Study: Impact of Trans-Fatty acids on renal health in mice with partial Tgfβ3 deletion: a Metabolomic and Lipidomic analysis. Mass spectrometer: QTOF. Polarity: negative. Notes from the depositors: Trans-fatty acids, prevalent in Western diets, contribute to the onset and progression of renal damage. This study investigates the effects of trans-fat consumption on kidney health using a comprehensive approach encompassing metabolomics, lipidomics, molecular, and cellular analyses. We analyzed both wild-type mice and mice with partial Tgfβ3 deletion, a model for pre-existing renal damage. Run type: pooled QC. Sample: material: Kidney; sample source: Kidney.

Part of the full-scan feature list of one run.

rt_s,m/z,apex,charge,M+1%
565,530.241,1.7e3,-,-
565,397.227,1.7e3,-,-
565,117.001,1.7e3,-,-
565,635.410,1.5e3,1,53
565,226.967,1.4e3,-,-
565,916.619,1.2e3,1,59
565,561.216,1.2e3,-,-
565,906.596,1.1e3,1,86
565,530.265,1.0e3,-,-
565,563.333,9.3e2,-,-
565,176.953,9.3e2,-,-
565,211.918,9.2e2,-,-
566,93.909,3.5e3,-,-
566,114.989,2.8e3,-,-
566,352.856,2.7e3,-,-
566,531.239,2.5e3,1,33
566,353.202,2.4e3,1,27
566,473.284,2.3e3,1,35
566,611.320,2.0e3,1,44
566,554.223,1.8e3,1,30
566,126.936,1.4e3,-,-
566,562.297,1.2e3,-,-
566,896.567,1.1e3,1,58
566,122.931,1.0e3,-,-
566,597.304,1.0e3,-,-
566,974.932,9.9e2,-,-
566,650.183,9.6e2,-,-
566,131.951,9.3e2,-,-
566,188.949,9.0e2,-,-
566,174.878,8.9e2,-,-
567,242.944,2.6e3,-,-
567,88.970,2.4e3,-,-
567,861.672,1.4e3,1,71
567,554.264,1.3e3,-,-
567,94.919,1.2e3,-,-
567,150.962,1.1e3,-,-
568,135.902,3.3e3,-,-
568,552.268,2.9e3,-,-
568,310.931,1.6e3,-,-
568,137.899,1.2e3,-,-
568,527.238,1.0e3,-,-
569,560.215,3.5e3,-,-
569,548.186,2.2e3,1,37
569,950.946,1.7e3,-,-
569,159.981,1.4e3,-,-
569,90.905,1.4e3,-,-
569,420.844,1.3e3,-,-
569,173.871,1.1e3,-,-
569,225.006,1.1e3,-,-
569,118.940,9.0e2,-,-
570,102.934,2.1e3,-,-
570,218.869,1.1e3,-,-
570,186.934,1.1e3,-,-
571,546.190,2.3e3,-,-
571,378.919,1.4e3,-,-
571,180.900,1.2e3,-,-
573,792.493,1.7e3,1,45
573,241.058,1.1e3,-,-
574,740.487,1.0e3,-,-
576,307.856,1.8e3,-,-
576,320.887,1.5e3,-,-
577,931.943,1.5e3,-,-
577,160.975,9.4e2,-,-
579,921.598,1.9e3,-,-
581,146.962,1.2e3,-,-
581,874.589,1.1e3,1,64
582,381.232,9.5e2,-,-
583,327.185,1.3e3,-,-
584,151.895,1.1e3,-,-
585,920.594,2.9e3,-,-
589,180.916,1.6e3,-,-
590,798.528,3.0e3,1,52
590,866.552,1.3e3,-,-
591,742.503,1.5e3,-,-
592,352.861,1.8e3,-,-
593,842.550,1.6e3,-,-
595,670.029,1.6e3,-,-
595,746.045,1.3e3,-,-
595,211.021,1.0e3,-,-
596,1066.651,1.1e3,-,-
596,956.970,9.8e2,-,-
596,477.067,8.9e2,-,-
598,281.968,1.1e3,-,-
598,176.953,1.0e3,-,-
598,168.990,1.0e3,-,-
599,181.926,1.5e3,-,-
599,291.884,8.9e2,-,-
601,744.048,1.7e3,-,-
602,521.992,2.2e3,-,-
602,830.555,1.5e3,1,63
603,180.918,1.2e3,-,-
603,162.839,1.0e3,-,-
604,844.486,1.9e3,1,60
605,429.048,1.9e3,-,-
605,146.962,1.3e3,-,-
607,226.998,1.7e3,-,-
607,239.907,1.0e3,-,-
608,745.048,1.1e3,-,-
609,558.233,2.3e3,1,38
609,549.338,1.9e3,-,-
609,972.587,1.5e3,1,61
609,858.594,1.3e3,1,67
609,523.339,1.1e3,-,-
610,129.976,2.1e3,-,-
610,568.262,1.9e3,1,41
610,352.853,1.8e3,-,-
612,191.953,1.8e3,-,-
613,917.539,1.1e3,-,-
614,597.011,1.1e3,-,-
617,1086.677,1.1e3,1,73
617,570.240,1.0e3,-,-
618,799.140,1.5e3,-,-
618,726.119,9.0e2,-,-
619,561.339,9.5e2,-,-
620,651.104,9.9e2,-,-
621,725.122,1.2e3,-,-
624,194.923,1.2e3,-,-
625,672.027,1.1e3,-,-
625,394.891,1.1e3,-,-
629,801.136,1.1e3,-,-
629,237.020,9.9e2,-,-
630,252.997,2.5e3,-,-
630,403.048,1.3e3,-,-
630,202.929,9.4e2,-,-
631,402.976,1.0e3,-,-
634,1084.661,1.8e3,1,58
634,311.962,1.1e3,-,-
635,1038.657,1.6e3,1,76
637,420.844,1.3e3,-,-
637,221.975,9.3e2,-,-
638,522.992,1.1e3,-,-
639,1271.746,1.3e3,1,73
639,383.353,1.1e3,-,-
640,1225.742,1.8e3,1,74
640,381.987,1.8e3,1,28
643,577.086,1.1e3,-,-
643,326.904,8.9e2,-,-
645,868.569,1.6e3,-,-
645,355.987,1.2e3,-,-
645,778.566,1.1e3,-,-
646,374.955,2.5e3,-,-
646,503.067,1.6e3,-,-
646,796.518,1.2e3,-,-
647,225.917,1.0e3,-,-
648,742.503,2.0e3,-,-
648,671.030,9.5e2,-,-
650,330.031,1.3e3,-,-
650,152.898,9.9e2,-,-
651,877.607,2.0e3,-,-
651,413.003,1.3e3,-,-
652,742.545,2.6e3,1,55
652,146.960,1.2e3,-,-
652,129.867,9.8e2,-,-
653,719.534,3.4e3,1,46
653,990.598,1.3e3,1,59
653,741.490,8.9e2,-,-
654,876.604,3.1e3,-,-
654,799.531,1.3e3,1,43
655,352.858,1.8e3,-,-
656,447.975,3.5e3,-,-
656,740.488,1.7e3,-,-
656,810.529,1.1e3,-,-
657,798.528,3.0e3,-,-
657,180.900,1.2e3,-,-
657,256.953,9.1e2,-,-
657,869.573,9.0e2,-,-
658,819.067,1.5e3,-,-
658,788.525,9.4e2,-,-
659,282.011,1.2e3,-,-
662,818.066,2.2e3,-,-
662,844.568,1.1e3,-,-
665,357.027,1.3e3,-,-
667,1022.662,2.2e3,1,61
667,256.935,1.4e3,-,-
667,218.886,9.3e2,-,-
668,1136.654,1.0e3,1,70
668,292.982,9.3e2,-,-
669,460.002,1.6e3,-,-
669,311.961,9.7e2,-,-
670,183.011,9.8e2,-,-
671,316.948,1.4e3,-,-
671,180.917,1.2e3,-,-
672,800.136,1.1e3,-,-
672,773.142,1.0e3,-,-
679,160.842,1.2e3,-,-
680,782.532,3.0e3,1,56
681,846.500,2.9e3,1,48
681,959.527,1.1e3,-,-
681,627.499,9.5e2,-,-
682,256.952,1.0e3,-,-
682,465.920,1.0e3,-,-
682,896.589,9.3e2,-,-
683,974.602,2.2e3,1,65
683,860.610,1.8e3,1,54
684,686.532,1.5e3,-,-
685,236.950,1.0e3,-,-
686,797.516,1.3e3,-,-
686,891.478,1.2e3,-,-
686,949.510,1.0e3,-,-
687,244.973,1.0e3,-,-
688,881.524,2.2e3,1,50
688,295.992,1.4e3,-,-
688,876.502,1.1e3,-,-
689,814.541,3.2e3,1,31
689,818.507,2.1e3,-,-
689,841.502,2.1e3,1,77
689,890.473,1.6e3,-,-
689,735.522,1.0e3,-,-
689,880.084,9.2e2,-,-
689,156.997,9.1e2,-,-
690,220.976,3.2e3,-,-
690,875.508,9.7e2,-,-
691,760.557,2.0e3,1,61
691,714.553,1.3e3,1,50
693,146.958,1.2e3,-,-
695,554.479,1.1e3,-,-
695,340.985,9.3e2,-,-
696,254.937,3.6e3,-,-
699,793.502,2.7e3,-,-
699,151.896,9.5e2,-,-
700,248.962,1.9e3,-,-
700,820.064,1.8e3,1,61
702,625.107,9.3e2,1,54
703,794.513,1.6e3,-,-
704,765.575,2.3e3,-,-
705,608.039,1.2e3,-,-
706,420.845,1.3e3,-,-
706,180.900,1.1e3,-,-
707,430.006,1.4e3,-,-
708,363.928,1.2e3,-,-
708,766.578,1.1e3,-,-
709,237.020,9.3e2,-,-
710,352.861,1.6e3,-,-
710,901.544,9.8e2,1,48
711,299.936,2.9e3,-,-
711,771.524,1.0e3,-,-
711,168.990,9.3e2,-,-
712,180.917,1.2e3,-,-
712,1051.943,1.1e3,-,-
713,264.966,3.6e3,-,-
714,763.560,3.1e3,1,53
714,448.976,1.3e3,-,-
714,598.008,1.1e3,-,-
715,899.528,9.7e2,-,-
716,328.956,3.5e3,-,-
717,596.010,1.7e3,-,-
717,878.087,1.1e3,1,81
719,329.958,1.2e3,-,-
720,225.006,1.2e3,-,-
721,330.953,1.9e3,-,-
721,140.900,1.0e3,-,-
722,376.951,1.2e3,-,-
723,385.981,3.4e3,-,-
723,449.971,1.7e3,-,-
723,748.514,1.0e3,-,-
723,233.861,9.1e2,-,-
724,255.942,1.3e3,-,-
724,721.524,9.2e2,-,-
726,235.926,2.5e3,-,-
727,698.557,1.2e3,1,56
727,812.547,1.1e3,-,-
728,499.968,9.9e2,-,-
729,189.932,1.3e3,-,-
730,160.976,9.5e2,-,-
730,134.894,9.0e2,-,-
731,534.489,2.3e3,-,-
731,130.944,1.6e3,-,-
731,746.045,1.3e3,-,-
731,909.579,1.1e3,1,48
732,597.485,2.3e3,1,33
732,523.989,1.4e3,-,-
732,826.525,9.2e2,-,-
732,662.432,8.9e2,-,-
733,570.466,2.1e3,1,37
733,365.921,9.9e2,-,-
734,535.493,9.6e2,-,-
734,225.006,9.5e2,-,-
734,289.907,9.2e2,-,-
735,669.383,2.8e3,1,49
736,352.857,1.7e3,-,-
736,262.859,1.0e3,-,-
736,764.523,9.0e2,-,-
737,256.936,1.5e3,-,-
738,771.563,1.2e3,-,-
738,256.953,1.1e3,-,-
739,843.522,1.0e3,1,62
740,301.932,1.4e3,-,-
741,798.528,1.6e3,-,-
741,236.952,1.1e3,-,-
741,294.954,9.4e2,-,-
741,776.537,9.0e2,-,-
741,237.021,8.9e2,-,-
742,459.004,2.4e3,-,-
742,293.987,2.1e3,-,-
742,820.544,1.2e3,-,-
743,340.985,1.2e3,-,-
745,853.577,1.0e3,1,84
746,828.095,3.3e3,1,79
746,782.532,2.4e3,1,58
746,534.021,1.5e3,-,-
746,401.975,9.2e2,-,-
747,659.513,9.9e2,-,-
747,889.498,9.2e2,-,-
748,606.039,3.2e3,-,-
748,310.965,1.6e3,-,-
748,791.589,9.0e2,-,-
749,879.515,2.7e3,1,30
749,764.555,2.3e3,-,-
749,693.470,9.3e2,-,-
749,805.564,9.0e2,-,-
750,895.497,2.1e3,1,45
750,861.544,1.8e3,1,65
750,831.509,1.4e3,-,-
750,1028.463,1.3e3,-,-
750,890.488,1.3e3,1,68
750,1051.449,1.2e3,-,-
750,311.962,9.7e2,-,-
750,848.494,9.4e2,-,-
750,1087.499,9.3e2,-,-
751,961.480,2.2e3,1,45
751,199.900,1.9e3,-,-
751,1019.514,1.8e3,1,51
751,568.494,1.8e3,-,-
751,756.076,1.5e3,-,-
751,914.471,1.5e3,-,-
751,244.973,1.2e3,-,-
751,1050.444,1.0e3,-,-
751,1081.483,9.7e2,1,64
751,910.477,9.5e2,-,-
751,984.466,9.3e2,-,-
752,867.519,3.3e3,-,-
752,945.510,2.7e3,1,75
752,915.476,2.3e3,-,-
752,1013.497,2.0e3,1,51
752,805.526,1.5e3,-,-
752,906.536,1.2e3,-,-
752,1450.133,1.1e3,1,94
753,894.497,3.0e3,-,-
753,680.058,2.8e3,-,-
753,952.529,2.2e3,-,-
753,847.489,1.7e3,-,-
753,982.457,1.6e3,-,-
753,829.500,1.6e3,-,-
753,598.504,1.0e3,-,-
753,929.532,9.8e2,1,77
754,1029.467,1.4e3,-,-
754,888.121,1.4e3,-,-
754,818.558,1.3e3,-,-
754,963.483,9.9e2,-,-
754,814.106,9.7e2,-,-
755,960.477,2.8e3,-,-
755,843.516,2.3e3,-,-
755,983.462,1.8e3,-,-
755,806.529,1.2e3,-,-
755,916.480,1.2e3,-,-
755,239.905,1.1e3,-,-
755,221.974,8.9e2,-,-
756,807.507,2.6e3,-,-
756,533.022,2.2e3,-,-
756,828.479,9.0e2,-,-
757,780.517,2.3e3,1,57
759,745.501,1.1e3,-,-
761,804.481,1.9e3,-,-
761,607.041,1.6e3,-,-
761,805.514,1.5e3,-,-
761,808.510,1.4e3,-,-
762,292.984,1.1e3,-,-
762,330.031,8.9e2,-,-
763,339.988,1.8e3,-,-
764,820.520,3.3e3,-,-
764,743.487,1.0e3,-,-
766,217.862,8.9e2,-,-
769,185.884,9.3e2,-,-
770,795.518,2.9e3,1,55
770,822.538,1.9e3,1,53
771,772.521,3.2e3,1,32
773,737.531,3.5e3,-,-
773,225.006,9.1e2,-,-
774,752.535,1.3e3,-,-
775,265.972,1.9e3,-,-
776,818.516,1.2e3,-,-
776,225.917,1.1e3,-,-
777,292.982,9.0e2,-,-
780,977.019,1.1e3,2,95
781,949.504,2.2e3,1,61
782,916.529,1.2e3,-,-
782,194.923,1.0e3,-,-
784,393.172,9.0e2,-,-
786,810.517,1.8e3,-,-
786,901.507,1.4e3,1,64
786,194.989,9.6e2,-,-
787,768.498,1.7e3,-,-
787,225.006,9.1e2,-,-
788,836.542,1.7e3,1,58
788,855.499,1.3e3,-,-
789,694.481,2.3e3,1,43
789,370.003,2.1e3,-,-
789,892.504,1.9e3,-,-
789,811.518,9.8e2,-,-
790,873.158,1.2e3,-,-
